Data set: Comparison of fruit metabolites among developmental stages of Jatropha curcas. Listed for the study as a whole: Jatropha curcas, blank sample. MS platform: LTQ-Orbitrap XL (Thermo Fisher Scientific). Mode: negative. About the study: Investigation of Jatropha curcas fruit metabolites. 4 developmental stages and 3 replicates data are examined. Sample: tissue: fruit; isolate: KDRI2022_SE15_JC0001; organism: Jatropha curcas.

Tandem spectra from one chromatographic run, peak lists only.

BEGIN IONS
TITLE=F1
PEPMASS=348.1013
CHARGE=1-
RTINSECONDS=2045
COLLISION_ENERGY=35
207.070 999
304.069 814
END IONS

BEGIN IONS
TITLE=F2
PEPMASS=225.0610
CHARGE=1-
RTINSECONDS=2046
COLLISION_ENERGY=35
179.079 999
207.069 162
END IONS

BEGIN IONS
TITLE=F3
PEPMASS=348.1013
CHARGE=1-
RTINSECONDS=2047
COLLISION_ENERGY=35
207.032 999
304.043 846
END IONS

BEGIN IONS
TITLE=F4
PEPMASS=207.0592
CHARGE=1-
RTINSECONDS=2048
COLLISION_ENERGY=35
73.961 393
134.047 45
161.019 159
163.192 62
173.179 999
189.121 98
END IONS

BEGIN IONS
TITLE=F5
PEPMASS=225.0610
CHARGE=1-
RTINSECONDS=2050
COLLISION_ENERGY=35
179.032 999
207.183 120
END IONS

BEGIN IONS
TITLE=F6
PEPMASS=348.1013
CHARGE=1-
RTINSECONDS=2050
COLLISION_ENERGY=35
207.085 999
304.096 741
END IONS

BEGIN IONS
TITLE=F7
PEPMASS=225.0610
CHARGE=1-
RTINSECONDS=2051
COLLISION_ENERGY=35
179.000 999
207.064 80
END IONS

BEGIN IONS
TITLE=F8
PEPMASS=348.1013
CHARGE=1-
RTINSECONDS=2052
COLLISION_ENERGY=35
207.122 999
304.056 831
END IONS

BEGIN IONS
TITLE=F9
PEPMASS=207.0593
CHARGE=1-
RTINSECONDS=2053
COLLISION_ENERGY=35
73.995 315
160.973 80
173.134 999
189.064 57
END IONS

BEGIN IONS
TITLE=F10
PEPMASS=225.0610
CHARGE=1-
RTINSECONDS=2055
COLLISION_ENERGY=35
179.094 999
207.138 74
END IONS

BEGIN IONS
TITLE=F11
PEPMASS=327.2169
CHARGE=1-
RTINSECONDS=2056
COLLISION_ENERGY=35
171.133 52
185.205 151
197.249 153
209.198 115
291.292 361
309.172 999
END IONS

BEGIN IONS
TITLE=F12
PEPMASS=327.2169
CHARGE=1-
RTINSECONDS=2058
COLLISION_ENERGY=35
171.218 59
185.160 142
197.182 170
209.210 110
291.242 390
309.205 999
END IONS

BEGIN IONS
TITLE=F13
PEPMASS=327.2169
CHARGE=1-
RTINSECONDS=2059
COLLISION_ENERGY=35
171.133 53
185.170 150
197.202 154
209.229 105
291.265 355
309.220 999
END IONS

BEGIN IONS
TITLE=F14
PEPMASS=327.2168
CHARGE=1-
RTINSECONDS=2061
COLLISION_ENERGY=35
185.175 150
197.177 157
209.182 104
291.334 364
309.244 999
END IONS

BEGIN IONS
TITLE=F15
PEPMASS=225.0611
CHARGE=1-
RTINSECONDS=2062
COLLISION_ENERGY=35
179.130 999
207.144 112
END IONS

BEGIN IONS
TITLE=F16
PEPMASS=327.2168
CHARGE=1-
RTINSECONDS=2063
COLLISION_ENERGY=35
171.210 63
185.200 142
197.175 154
291.287 367
309.260 999
END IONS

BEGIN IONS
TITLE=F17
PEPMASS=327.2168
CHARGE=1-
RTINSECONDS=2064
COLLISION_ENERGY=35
171.117 69
185.234 139
197.167 138
209.167 100
291.213 353
309.201 999
END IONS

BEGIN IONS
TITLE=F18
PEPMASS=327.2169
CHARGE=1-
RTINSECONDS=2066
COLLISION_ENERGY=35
171.128 73
185.126 134
197.191 146
209.225 100
291.211 334
309.191 999
END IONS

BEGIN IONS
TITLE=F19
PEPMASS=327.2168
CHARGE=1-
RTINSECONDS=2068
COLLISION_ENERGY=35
171.121 73
185.190 128
197.118 121
209.186 99
291.305 327
309.226 999
313.085 129
END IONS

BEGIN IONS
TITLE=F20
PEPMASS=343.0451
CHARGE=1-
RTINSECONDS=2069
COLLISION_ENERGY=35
328.006 999
END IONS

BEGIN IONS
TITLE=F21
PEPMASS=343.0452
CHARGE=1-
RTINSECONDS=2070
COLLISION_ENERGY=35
328.056 999
END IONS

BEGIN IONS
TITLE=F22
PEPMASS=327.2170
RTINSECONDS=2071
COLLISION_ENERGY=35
171.203 66
185.163 89
197.184 106
201.202 52
209.212 79
213.117 95
291.184 289
309.172 999
313.048 493
END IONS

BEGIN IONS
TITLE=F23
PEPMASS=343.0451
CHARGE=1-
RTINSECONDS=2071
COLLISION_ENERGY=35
328.035 999
END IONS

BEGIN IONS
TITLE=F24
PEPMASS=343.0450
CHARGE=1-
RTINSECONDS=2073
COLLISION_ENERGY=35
328.018 999
END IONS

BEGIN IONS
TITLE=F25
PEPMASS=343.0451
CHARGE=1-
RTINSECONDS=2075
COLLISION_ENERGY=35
327.994 999
END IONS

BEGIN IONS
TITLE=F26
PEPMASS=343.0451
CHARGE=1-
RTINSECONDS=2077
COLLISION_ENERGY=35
327.977 999
END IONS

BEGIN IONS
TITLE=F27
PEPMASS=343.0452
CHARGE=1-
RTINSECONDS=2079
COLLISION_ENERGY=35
328.003 999
END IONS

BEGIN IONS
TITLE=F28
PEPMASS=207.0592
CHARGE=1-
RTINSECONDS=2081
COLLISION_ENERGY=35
73.997 368
161.062 112
163.101 34
173.024 999
189.073 65
END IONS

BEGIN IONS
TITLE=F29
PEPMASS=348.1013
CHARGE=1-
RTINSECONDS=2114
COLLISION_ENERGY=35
207.041 999
304.069 851
END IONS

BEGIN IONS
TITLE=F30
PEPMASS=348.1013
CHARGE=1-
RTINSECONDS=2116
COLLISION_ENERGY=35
207.039 999
304.076 807
END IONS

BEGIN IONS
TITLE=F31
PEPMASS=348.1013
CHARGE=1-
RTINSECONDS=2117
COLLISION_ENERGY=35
207.055 999
304.047 840
END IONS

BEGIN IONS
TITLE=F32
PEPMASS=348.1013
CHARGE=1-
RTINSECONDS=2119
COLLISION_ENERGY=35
207.057 999
304.039 819
END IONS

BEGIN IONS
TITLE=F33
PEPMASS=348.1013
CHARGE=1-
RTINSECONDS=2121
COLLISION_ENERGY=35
207.131 999
304.060 826
END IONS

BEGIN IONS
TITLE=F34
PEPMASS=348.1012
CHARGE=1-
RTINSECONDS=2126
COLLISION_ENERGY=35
207.148 999
304.041 798
END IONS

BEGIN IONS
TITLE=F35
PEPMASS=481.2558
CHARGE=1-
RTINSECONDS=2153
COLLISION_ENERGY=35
153.019 164
227.086 49
245.045 999
253.268 150
END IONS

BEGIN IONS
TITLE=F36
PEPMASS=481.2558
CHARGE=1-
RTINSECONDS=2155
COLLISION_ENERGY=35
153.041 150
227.134 37
245.070 999
253.171 140
END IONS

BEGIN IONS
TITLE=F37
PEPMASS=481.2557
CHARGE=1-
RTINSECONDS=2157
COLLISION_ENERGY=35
153.129 142
227.033 49
245.081 999
253.234 145
END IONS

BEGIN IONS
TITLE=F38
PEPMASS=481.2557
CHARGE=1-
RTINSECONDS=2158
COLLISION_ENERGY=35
153.113 155
227.124 46
245.092 999
253.272 133
END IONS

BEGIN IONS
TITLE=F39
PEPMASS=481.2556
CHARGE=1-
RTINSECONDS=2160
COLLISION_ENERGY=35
153.069 153
227.076 44
245.052 999
253.192 136
END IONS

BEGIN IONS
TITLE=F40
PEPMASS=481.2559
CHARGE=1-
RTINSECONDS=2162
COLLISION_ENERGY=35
152.970 157
227.105 47
245.100 999
253.167 122
END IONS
